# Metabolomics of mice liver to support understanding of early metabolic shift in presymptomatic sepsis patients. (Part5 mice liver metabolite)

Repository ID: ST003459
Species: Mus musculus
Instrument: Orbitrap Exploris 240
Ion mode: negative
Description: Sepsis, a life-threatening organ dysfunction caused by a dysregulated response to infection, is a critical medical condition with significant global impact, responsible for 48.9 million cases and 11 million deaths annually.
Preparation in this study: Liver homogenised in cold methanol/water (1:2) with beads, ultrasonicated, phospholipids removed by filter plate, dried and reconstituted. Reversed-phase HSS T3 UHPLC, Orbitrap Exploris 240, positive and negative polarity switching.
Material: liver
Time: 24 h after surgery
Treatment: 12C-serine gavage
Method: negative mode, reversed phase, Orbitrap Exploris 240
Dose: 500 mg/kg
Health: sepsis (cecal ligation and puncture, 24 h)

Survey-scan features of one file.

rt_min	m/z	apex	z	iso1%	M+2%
13.68	340.203	2.9e4	-	-	-
13.69	355.850	3.4e4	-	-	-
13.69	398.887	3.4e4	-	-	-
13.69	261.881	3.2e4	-	-	-
13.69	181.907	3.1e4	-	-	-
13.70	349.867	5.3e4	-	-	-
13.70	131.944	3.4e4	-	-	-
13.70	173.876	3.1e4	-	-	-
13.70	306.908	3.1e4	-	-	-
13.70	348.839	3.1e4	-	-	-
13.70	455.787	3.0e4	-	-	-
13.70	483.792	2.8e4	-	-	-
13.71	793.691	4.8e4	-	-	-
13.71	342.825	3.7e4	-	-	-
13.71	155.897	3.5e4	-	-	-
13.71	477.779	3.2e4	-	-	-
13.71	287.939	2.8e4	-	-	-
13.72	154.974	4.3e4	-	-	-
13.72	101.981	3.4e4	-	-	-
13.72	159.887	3.4e4	-	-	-
13.72	433.872	3.2e4	-	-	-
13.72	130.984	3.2e4	-	-	-
13.72	202.929	3.1e4	-	-	-
13.73	679.706	4.1e4	-	-	-
13.73	468.816	3.5e4	-	-	-
13.73	369.878	3.0e4	-	-	-
13.73	206.979	2.9e4	-	-	-
13.74	195.855	3.2e4	-	-	-
13.74	388.890	3.0e4	-	-	-
13.75	403.849	3.1e4	-	-	-
13.76	305.870	4.9e4	-	-	-
13.76	294.880	3.5e4	-	-	-
13.78	121.905	1.1e5	-	-	-
13.78	201.867	4.9e4	-	-	-
13.78	285.853	4.5e4	-	-	-
13.78	216.870	4.3e4	-	-	-
13.78	385.163	3.8e4	-	-	-
13.78	235.827	3.7e4	-	-	-
13.78	171.947	3.6e4	-	-	-
13.78	230.905	3.5e4	-	-	-
13.78	582.881	3.2e4	-	-	-
13.79	342.854	4.1e4	-	-	-
13.79	417.849	3.9e4	-	-	-
13.79	218.952	3.6e4	-	-	-
13.79	100.953	3.3e4	-	-	-
13.79	276.896	3.2e4	-	-	-
13.80	256.868	4.4e4	-	-	-
13.80	507.835	3.6e4	-	-	-
13.80	117.000	3.2e4	-	-	-
13.80	266.896	3.2e4	-	-	-
13.80	292.883	3.1e4	-	-	-
13.80	244.884	3.0e4	-	-	-
13.80	189.940	3.0e4	-	-	-
13.80	297.925	2.8e4	-	-	-
13.81	464.803	3.9e4	-	-	-
13.82	228.897	4.8e4	-	-	-
13.82	624.755	4.0e4	-	-	-
13.82	141.936	3.6e4	-	-	-
13.82	327.906	3.5e4	-	-	-
13.82	217.872	3.3e4	-	-	-
13.83	260.917	4.2e4	-	-	-
13.83	426.829	4.0e4	-	-	-
13.83	335.881	3.2e4	-	-	-
13.83	260.902	3.0e4	-	-	-
13.83	134.988	2.8e4	-	-	-
13.84	778.712	4.2e4	-	-	-
13.84	236.920	3.8e4	-	-	-
13.84	306.908	3.1e4	-	-	-
13.84	177.962	3.0e4	-	-	-
13.84	147.942	2.9e4	-	-	-
13.85	324.835	5.0e4	-	-	-
13.85	265.148	4.6e4	-	-	-
13.85	619.767	3.8e4	-	-	-
13.85	164.896	2.9e4	-	-	-
13.86	146.935	1.7e5	-	-	-
13.86	175.962	1.5e5	-	-	-
13.86	88.933	1.4e5	-	-	-
13.86	83.931	1.4e5	-	-	-
13.86	406.862	1.4e5	-	-	-
13.86	102.932	1.3e5	-	-	-
13.86	207.968	1.3e5	-	-	-
13.86	127.942	1.2e5	-	-	-
13.86	231.870	1.2e5	-	-	-
13.86	132.923	1.1e5	-	-	-
13.86	209.923	1.0e5	-	-	-
13.86	174.926	9.8e4	-	-	-
13.86	496.790	9.7e4	-	-	-
13.86	321.872	9.5e4	-	-	-
13.86	482.812	8.6e4	-	-	-
13.86	365.884	8.2e4	-	-	-
13.86	218.868	8.1e4	-	-	-
13.86	86.947	7.3e4	-	-	-
13.86	418.846	7.1e4	-	-	-
13.86	519.777	6.8e4	-	-	-
13.86	124.891	6.5e4	-	-	-
13.86	147.935	6.3e4	-	-	-
13.86	451.808	6.2e4	-	-	-
13.86	102.942	6.2e4	-	-	-
13.86	162.934	5.7e4	-	-	-
13.86	263.866	5.5e4	-	-	-
13.86	602.768	5.3e4	-	-	-
13.86	654.720	5.2e4	-	-	-
13.86	367.877	4.8e4	-	-	-
13.86	186.934	4.5e4	-	-	-
13.86	191.937	4.2e4	-	-	-
13.86	673.706	4.2e4	-	-	-
13.86	174.952	4.1e4	-	-	-
13.86	206.966	4.0e4	-	-	-
13.86	203.074	3.9e4	-	-	-
13.86	512.830	3.8e4	-	-	-
13.87	539.861	3.2e4	-	-	-
13.87	155.897	3.1e4	-	-	-
13.89	223.902	1.6e5	-	-	-
13.89	288.936	4.2e4	-	-	-
13.89	667.704	3.9e4	-	-	-
13.90	462.878	6.1e4	-	-	-
13.90	159.887	3.4e4	-	-	-
13.91	102.934	8.8e4	-	-	-
13.91	474.781	4.3e4	-	-	-
13.91	610.810	4.1e4	-	-	-
13.91	228.897	3.2e4	-	-	-
13.92	455.786	3.7e4	-	-	-
13.93	181.907	4.2e4	-	-	-
13.93	128.871	3.4e4	-	-	-
13.93	498.850	3.0e4	-	-	-
13.93	377.892	2.8e4	-	-	-
13.94	191.843	4.0e4	-	-	-
13.94	172.894	3.5e4	-	-	-
13.94	522.776	3.2e4	-	-	-
13.94	468.816	3.1e4	-	-	-
13.94	544.818	3.1e4	-	-	-
13.94	624.707	3.1e4	-	-	-
13.94	192.890	3.1e4	-	-	-
13.94	327.907	2.8e4	-	-	-
13.95	327.831	4.3e4	-	-	-
13.96	654.721	3.2e4	-	-	-
13.96	539.826	3.1e4	-	-	-
13.97	256.868	3.8e4	-	-	-
13.98	238.858	4.2e4	-	-	-
13.98	266.896	3.5e4	-	-	-
14.00	156.895	5.7e4	-	-	-
14.00	518.831	4.2e4	-	-	-
14.00	394.817	3.5e4	-	-	-
14.00	417.849	3.4e4	-	-	-
14.00	343.893	3.4e4	-	-	-
14.01	233.890	4.9e4	-	-	-
14.01	320.834	3.6e4	-	-	-
14.01	214.880	3.3e4	-	-	-
14.01	216.870	3.1e4	-	-	-
14.01	426.829	3.1e4	-	-	-
14.02	223.902	1.6e5	-	-	-
14.02	411.881	6.2e4	-	-	-
14.02	464.164	3.8e4	-	-	-
14.03	556.764	4.3e4	-	-	-
14.03	464.803	3.3e4	-	-	-
14.03	344.864	3.1e4	-	-	-
14.04	384.874	4.2e4	-	-	-
14.04	123.911	3.5e4	-	-	-
14.05	102.934	8.6e4	-	-	-
14.05	754.740	4.0e4	-	-	-
14.05	598.854	3.8e4	-	-	-
14.05	748.725	3.2e4	-	-	-
14.05	306.908	3.1e4	-	-	-
14.05	493.819	2.9e4	-	-	-
14.05	466.796	2.8e4	-	-	-
14.06	127.942	1.6e5	-	-	-
14.06	174.926	1.3e5	-	-	-
14.06	86.947	1.3e5	-	-	-
14.06	147.947	1.2e5	-	-	-
14.06	184.856	1.2e5	-	-	-
14.06	231.871	6.6e4	-	-	-
14.06	541.824	3.6e4	-	-	-
14.06	324.846	3.3e4	-	-	-
14.06	225.905	2.9e4	-	-	-
14.07	172.830	3.7e4	-	-	-
14.07	556.720	3.3e4	-	-	-
14.07	306.925	3.1e4	-	-	-
14.08	204.974	3.6e4	-	-	-
14.08	414.851	3.2e4	-	-	-
14.08	246.908	2.9e4	-	-	-
14.09	165.894	4.8e4	-	-	-
14.09	285.853	4.5e4	-	-	-
14.09	216.871	3.6e4	-	-	-
14.09	450.843	2.9e4	-	-	-
14.11	312.836	4.8e4	-	-	-
14.11	228.897	3.6e4	-	-	-
14.12	212.921	6.3e4	-	-	-
14.12	407.879	3.4e4	-	-	-
14.12	325.907	3.4e4	-	-	-
14.12	454.135	3.2e4	-	-	-
14.13	241.914	1.4e5	-	-	-
14.13	526.810	7.0e4	-	-	-
14.13	482.811	6.5e4	-	-	-
14.13	673.742	6.3e4	-	-	-
14.13	550.799	5.5e4	-	-	-
14.13	178.961	5.2e4	-	-	-
14.13	523.813	4.7e4	-	-	-
14.13	251.915	4.5e4	-	-	-
14.13	517.779	3.9e4	-	-	-
14.13	512.830	3.8e4	-	-	-
14.13	367.877	3.7e4	-	-	-
14.13	385.163	3.3e4	-	-	-
14.13	565.837	3.0e4	-	-	-
14.14	225.799	3.4e4	-	-	-
14.15	248.922	3.2e4	-	-	-
14.15	192.890	3.2e4	-	-	-
14.15	218.952	3.0e4	-	-	-
14.16	147.939	3.6e4	-	-	-
14.16	530.792	3.2e4	-	-	-
14.16	172.831	3.0e4	-	-	-
14.17	87.925	5.3e4	-	-	-
14.17	204.018	3.7e4	-	-	-
14.17	355.849	3.3e4	-	-	-
14.17	199.887	3.2e4	-	-	-
14.17	276.896	2.9e4	-	-	-
14.18	223.902	1.4e5	-	-	-
14.18	141.936	3.7e4	-	-	-
14.18	468.817	3.5e4	-	-	-
14.18	266.896	3.5e4	-	-	-
14.18	195.855	3.1e4	-	-	-
14.20	270.971	3.9e4	-	-	-
14.20	236.880	2.8e4	-	-	-
14.20	209.929	2.8e4	-	-	-
14.20	403.850	2.8e4	-	-	-
14.21	172.894	3.7e4	-	-	-
14.21	624.756	3.7e4	-	-	-
14.21	324.835	3.6e4	-	-	-
14.21	793.691	3.3e4	-	-	-
14.21	679.705	3.1e4	-	-	-
14.21	330.899	2.9e4	-	-	-
14.21	206.979	2.8e4	-	-	-
14.23	619.767	4.7e4	-	-	-
14.24	102.934	8.5e4	-	-	-
14.24	157.863	3.4e4	-	-	-
14.24	669.749	2.9e4	-	-	-
14.24	135.895	2.8e4	-	-	-
14.25	478.777	4.7e4	-	-	-
14.25	271.874	4.1e4	-	-	-
14.25	393.894	3.8e4	-	-	-
14.25	117.000	3.6e4	-	-	-
14.25	238.858	3.3e4	-	-	-
14.25	256.921	3.0e4	-	-	-
14.26	136.892	4.5e4	-	-	-
14.26	260.902	3.7e4	-	-	-
14.26	202.929	3.7e4	-	-	-
14.26	173.876	3.4e4	-	-	-
14.27	304.915	4.3e4	-	-	-
14.27	464.803	3.7e4	-	-	-
14.27	790.696	3.6e4	-	-	-
14.27	522.777	3.4e4	-	-	-
14.27	344.864	3.1e4	-	-	-
14.28	264.889	4.5e4	-	-	-
14.28	437.814	4.0e4	-	-	-
14.28	187.873	3.6e4	-	-	-
14.28	100.953	3.4e4	-	-	-
14.29	325.907	4.0e4	-	-	-
14.30	519.778	4.1e4	-	-	-
14.30	195.855	3.8e4	-	-	-
14.31	178.904	4.2e4	-	-	-
14.31	292.883	3.5e4	-	-	-
14.31	535.807	3.3e4	-	-	-
14.32	372.901	3.8e4	-	-	-
14.34	223.901	1.2e5	-	-	-
14.35	251.938	4.4e4	-	-	-
14.35	507.876	4.3e4	-	-	-
14.35	594.838	3.6e4	-	-	-
14.35	136.872	3.5e4	-	-	-
14.36	402.164	1.4e5	1	32	-
14.36	142.929	6.4e4	-	-	-
14.36	235.827	6.0e4	-	-	-
14.36	201.866	5.6e4	-	-	-
14.36	171.947	4.6e4	-	-	-
14.36	174.952	4.3e4	-	-	-
14.36	553.876	4.0e4	-	-	-
14.36	410.198	3.9e4	-	-	-
14.36	397.138	3.6e4	-	-	-
14.36	597.790	3.1e4	-	-	-
14.36	538.802	3.1e4	-	-	-
14.36	579.812	2.8e4	-	-	-
14.37	465.167	5.3e4	-	-	-
14.37	611.717	4.1e4	-	-	-
14.37	130.940	3.8e4	-	-	-
14.37	679.705	3.4e4	-	-	-
14.37	257.920	3.2e4	-	-	-
14.37	396.906	3.1e4	-	-	-
14.37	189.940	2.9e4	-	-	-
14.38	104.929	5.6e4	-	-	-
14.38	527.808	3.6e4	-	-	-
14.38	172.831	3.5e4	-	-	-
14.39	223.902	1.3e5	-	-	-
14.39	452.181	5.2e4	-	-	-
14.39	489.826	4.5e4	-	-	-
14.39	417.849	4.0e4	-	-	-
14.40	440.156	5.7e4	-	-	-
14.40	344.865	3.9e4	-	-	-
14.40	538.186	3.3e4	-	-	-
14.41	473.191	7.3e4	-	-	-
14.41	633.167	7.2e4	-	-	-
14.41	444.106	7.1e4	-	-	-
14.41	426.172	5.6e4	-	-	-
14.41	346.864	4.6e4	-	-	-
14.41	437.814	4.0e4	-	-	-
14.41	147.942	3.9e4	-	-	-
14.41	455.787	3.9e4	-	-	-
14.41	328.891	3.9e4	-	-	-
14.41	385.163	3.8e4	-	-	-
14.41	444.879	3.5e4	-	-	-
14.41	404.954	3.2e4	-	-	-
14.41	220.945	3.1e4	-	-	-
14.41	206.966	2.9e4	-	-	-
14.41	536.211	2.8e4	-	-	-
14.42	460.213	1.7e5	1	26	-
14.42	383.190	1.3e5	-	-	-
14.42	450.184	1.3e5	1	31	-
14.42	503.156	4.5e4	-	-	-
14.42	308.864	4.4e4	-	-	-
14.42	168.836	4.0e4	-	-	-
14.42	463.162	4.0e4	-	-	-
14.42	419.240	3.6e4	-	-	-
14.42	477.141	3.6e4	-	-	-
14.42	591.120	3.4e4	-	-	-
14.42	678.798	3.2e4	-	-	-
14.43	219.951	1.4e5	-	-	-
14.43	470.198	8.9e4	-	-	-
14.43	487.170	7.7e4	-	-	-
14.43	712.458	6.6e4	-	-	-
14.43	155.897	4.2e4	-	-	-
14.43	166.994	4.1e4	-	-	-
14.43	491.182	3.4e4	-	-	-
14.43	309.174	3.3e4	-	-	-
14.43	84.991	3.0e4	-	-	-
14.43	260.902	2.8e4	-	-	-
14.45	466.161	7.1e4	-	-	-
14.45	575.125	6.8e4	-	-	-
14.45	154.974	3.7e4	-	-	-
14.45	306.908	3.6e4	-	-	-
14.45	472.198	3.4e4	-	-	-
14.46	454.135	1.7e5	1	24	55
14.46	565.097	4.2e4	-	-	-
14.46	542.180	3.9e4	-	-	-
14.46	186.934	3.5e4	-	-	-
14.46	248.922	3.0e4	-	-	-
14.47	445.239	6.1e4	-	-	-
14.47	463.890	4.2e4	-	-	-
14.47	257.920	3.9e4	-	-	-
14.47	624.707	3.7e4	-	-	-
14.47	123.911	3.5e4	-	-	-
14.47	442.152	3.3e4	-	-	-
14.47	340.203	3.2e4	-	-	-
14.47	561.866	3.0e4	-	-	-
14.47	264.889	3.0e4	-	-	-
14.48	357.922	4.7e4	-	-	-
14.48	218.868	3.7e4	-	-	-
14.48	276.897	3.2e4	-	-	-
14.49	294.880	4.5e4	-	-	-
14.49	290.890	4.5e4	-	-	-
14.49	624.756	4.4e4	-	-	-
14.49	493.820	3.6e4	-	-	-
14.49	517.779	3.3e4	-	-	-
14.49	669.749	3.0e4	-	-	-
14.49	157.881	3.0e4	-	-	-
14.50	446.103	6.0e4	-	-	-
14.50	191.843	3.1e4	-	-	-
14.51	147.939	4.4e4	-	-	-
14.51	251.915	4.3e4	-	-	-
14.51	266.896	4.3e4	-	-	-
14.51	384.874	3.8e4	-	-	-
14.51	173.876	3.7e4	-	-	-
14.51	793.692	3.4e4	-	-	-
14.52	598.855	4.1e4	-	-	-
14.52	617.768	3.3e4	-	-	-
14.52	284.878	3.2e4	-	-	-
14.52	199.887	3.2e4	-	-	-
14.52	211.925	3.0e4	-	-	-
14.52	206.979	2.9e4	-	-	-
14.53	325.907	3.6e4	-	-	-
14.53	101.981	3.3e4	-	-	-
14.53	522.777	2.8e4	-	-	-
14.53	474.781	2.8e4	-	-	-
14.54	130.984	3.4e4	-	-	-
14.54	320.834	3.0e4	-	-	-
14.55	181.907	4.0e4	-	-	-
14.55	236.920	3.2e4	-	-	-
14.57	114.949	3.4e4	-	-	-
14.57	483.792	3.2e4	-	-	-
14.57	690.749	2.8e4	-	-	-
14.58	464.803	4.8e4	-	-	-
14.58	256.868	4.1e4	-	-	-
14.58	591.763	3.5e4	-	-	-
14.58	224.908	3.5e4	-	-	-
14.58	191.946	3.4e4	-	-	-
14.58	187.098	3.1e4	-	-	-
14.59	526.810	3.0e4	-	-	-
14.59	367.877	3.0e4	-	-	-
14.60	397.138	5.8e4	-	-	-
14.60	201.867	5.4e4	-	-	-
14.60	544.818	3.6e4	-	-	-
14.60	261.881	3.5e4	-	-	-
14.61	154.974	3.4e4	-	-	-
14.61	672.780	3.2e4	-	-	-
